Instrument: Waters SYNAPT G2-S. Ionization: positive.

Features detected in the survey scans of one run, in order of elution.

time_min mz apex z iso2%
2.07 712.203 8.6e2 - -
2.07 232.155 7.4e2 - -
2.07 641.692 6.5e2 - -
2.07 196.997 5.5e2 - -
2.07 113.054 5.2e2 - -
2.07 107.060 4.7e2 - -
2.07 240.102 4.6e2 - -
2.07 164.057 4.6e2 - -
2.07 112.087 4.6e2 - -
2.07 109.076 4.4e2 - -
2.09 137.071 2.5e3 - -
2.09 633.180 2.3e3 1 -
2.09 129.102 1.9e3 - -
2.09 230.138 1.6e3 - -
2.09 147.091 1.0e3 - -
2.09 212.128 5.9e2 - -
2.09 610.181 4.4e2 - -
2.09 210.185 4.4e2 - -
2.11 799.737 1.4e3 2 -
2.11 113.023 1.1e3 - -
2.11 172.097 1.1e3 - -
2.11 309.145 1.0e3 - -
2.11 178.087 8.2e2 - -
2.11 238.144 7.8e2 - -
2.11 156.065 7.2e2 - -
2.11 791.724 5.5e2 - -
2.11 416.263 4.7e2 - -
2.11 133.032 4.6e2 - -
2.11 153.102 4.6e2 - -
2.11 241.053 4.3e2 - -
2.12 720.716 1.2e3 2 -
2.12 378.146 1.1e3 - -
2.12 309.143 9.4e2 - -
2.12 138.091 9.1e2 - -
2.12 210.148 8.0e2 - -
2.12 729.732 6.4e2 - -
2.12 179.070 6.3e2 - -
2.12 280.136 5.2e2 - -
2.12 235.151 4.8e2 - -
2.12 127.061 4.8e2 - -
2.12 140.107 4.5e2 - -
2.14 175.123 2.2e3 - -
2.14 492.164 2.0e3 1 -
2.14 257.030 1.3e3 - -
2.14 136.076 1.0e3 - -
2.14 181.122 6.7e2 - -
2.14 155.117 6.1e2 - -
2.14 758.220 5.6e2 - -
2.14 161.133 5.4e2 - -
2.14 729.722 4.9e2 - -
2.14 267.080 4.6e2 - -
2.16 176.077 2.5e3 - -
2.16 186.112 1.5e3 - -
2.16 800.242 6.4e2 - -
2.16 146.096 5.4e2 - -
2.19 116.046 8.9e2 - -
2.19 131.069 5.4e2 - -
2.19 684.196 4.8e2 - -
2.19 391.017 4.3e2 - -
2.20 237.123 2.2e3 - -
2.20 160.076 1.1e3 - -
2.20 232.153 7.6e2 - -
2.20 283.129 5.2e2 - -
2.20 493.281 4.7e2 - -
2.22 177.127 1.1e3 - -
2.22 149.133 5.9e2 - -
2.24 650.208 1.7e3 1 -
2.24 269.149 5.0e2 - -
2.24 127.087 4.9e2 - -
2.25 808.249 1.3e3 2 -
2.25 191.053 1.2e3 - -
2.25 147.044 1.0e3 - -
2.25 355.042 8.6e2 - -
2.25 285.075 4.3e2 - -
2.27 729.229 8.1e2 - -
2.27 397.071 6.1e2 - -
2.29 152.070 1.3e3 - -
2.29 151.087 1.3e3 - -
2.29 207.113 9.8e2 - -
2.29 282.134 8.1e2 - -
2.29 198.112 5.8e2 - -
2.29 376.053 4.7e2 - -
2.31 170.092 2.0e3 1 -
2.31 127.123 9.4e2 - -
2.31 374.253 6.3e2 - -
2.31 125.071 6.2e2 - -
2.31 173.165 5.7e2 - -
2.31 114.091 5.5e2 - -
2.31 175.072 5.2e2 - -
2.32 359.122 8.0e2 - -
2.32 173.111 7.3e2 - -
2.32 269.095 7.2e2 - -
2.32 400.268 6.6e2 - -
2.32 183.068 5.2e2 - -
2.32 198.043 5.0e2 - -
2.32 314.091 5.0e2 - -
2.32 197.091 4.5e2 - -
2.34 181.061 1.5e3 1 -
2.34 109.065 1.5e3 - -
2.34 184.097 1.1e3 - -
2.34 266.139 9.6e2 1 -
2.34 165.056 5.6e2 - -
2.34 307.121 5.1e2 - -
2.34 178.123 4.8e2 - -
2.34 146.081 4.5e2 - -
2.34 302.195 4.4e2 - -
2.36 378.148 1.3e3 - -
2.36 208.096 1.1e3 - -
2.36 120.045 7.0e2 - -
2.36 271.095 5.0e2 - -
2.36 154.097 4.6e2 - -
2.36 101.060 4.6e2 - -
2.37 180.102 2.5e3 - -
2.37 711.065 1.1e3 - -
2.37 218.139 8.6e2 - -
2.37 108.045 5.1e2 - -
2.37 326.196 4.9e2 - -
2.39 209.128 9.0e2 - -
2.39 158.060 8.5e2 - -
2.39 182.118 5.8e2 - -
2.39 398.251 4.8e2 - -
2.41 260.185 4.8e2 - -
2.43 135.055 1.6e3 - -
2.43 181.098 6.6e2 - -
2.43 819.738 5.8e2 - -
2.43 106.029 5.4e2 - -
2.43 505.047 4.6e2 - -
2.43 258.083 4.3e2 - -
2.45 132.102 8.1e2 - -
2.45 716.055 6.3e2 - -
2.47 132.138 9.8e2 - -
2.47 658.065 5.8e2 - -
2.51 738.567 6.6e2 - -
2.51 279.094 5.6e2 - -
2.52 126.022 1.6e3 - -
2.52 717.060 7.9e2 - -
2.52 792.566 5.3e2 - -
2.54 471.555 1.8e3 - -
2.54 389.056 1.1e3 - -
2.54 716.059 7.6e2 - -
2.54 449.047 7.2e2 - -
2.56 419.551 7.8e2 - -
2.56 475.549 5.9e2 - -
2.56 526.553 5.8e2 - -
2.56 337.051 5.5e2 - -
2.56 768.064 4.7e2 - -
2.57 472.553 2.1e3 - -
2.57 712.065 1.6e3 - -
2.57 395.047 1.3e3 - -
2.57 660.060 7.4e2 1 -
2.57 791.571 5.2e2 - -
2.57 820.401 5.1e2 - -
2.57 186.112 4.4e2 - -
2.57 524.557 4.3e2 - -
2.59 342.044 2.1e3 - -
2.59 473.552 1.9e3 - -
2.59 525.556 6.9e2 - -
2.59 710.067 6.5e2 - -
2.59 397.044 5.5e2 - -
2.59 578.559 5.1e2 - -
2.61 607.058 2.4e3 1 52
2.61 553.056 2.1e3 - -
2.61 179.040 1.7e3 - -
2.61 554.055 1.6e3 - -
2.61 819.071 1.4e3 1 -
2.61 555.053 1.2e3 - -
2.61 470.557 1.2e3 - -
2.61 823.065 9.6e2 - -
2.61 312.547 8.8e2 - -
2.61 527.553 5.1e2 - -
2.61 580.555 4.9e2 - -
2.61 795.563 4.8e2 - -
2.61 364.551 4.6e2 - -
2.61 792.571 4.5e2 - -
2.63 393.049 2.4e3 - -
2.63 606.060 2.2e3 - -
2.63 442.058 2.0e3 1 -
2.63 551.059 1.5e3 - -
2.63 817.074 1.1e3 1 -
2.63 766.066 6.8e2 1 -
2.63 660.064 6.2e2 1 -
2.64 713.064 2.5e3 - -
2.64 445.053 2.4e3 - -
2.64 711.067 1.6e3 - -
2.64 604.062 1.4e3 - -
2.64 603.063 1.1e3 - -
2.64 417.554 7.3e2 - -
2.64 181.037 6.4e2 - -
2.64 469.558 5.9e2 - -
2.64 313.545 5.5e2 - -
2.64 310.549 4.6e2 - -
2.64 737.573 4.6e2 - -
2.66 605.061 2.5e3 - -
2.66 552.058 2.2e3 - -
2.66 714.063 2.0e3 - -
2.66 177.043 1.8e3 - -
2.66 503.049 1.8e3 - -
2.66 285.046 1.6e3 - -
2.66 450.047 1.5e3 - -
2.66 339.048 1.3e3 - -
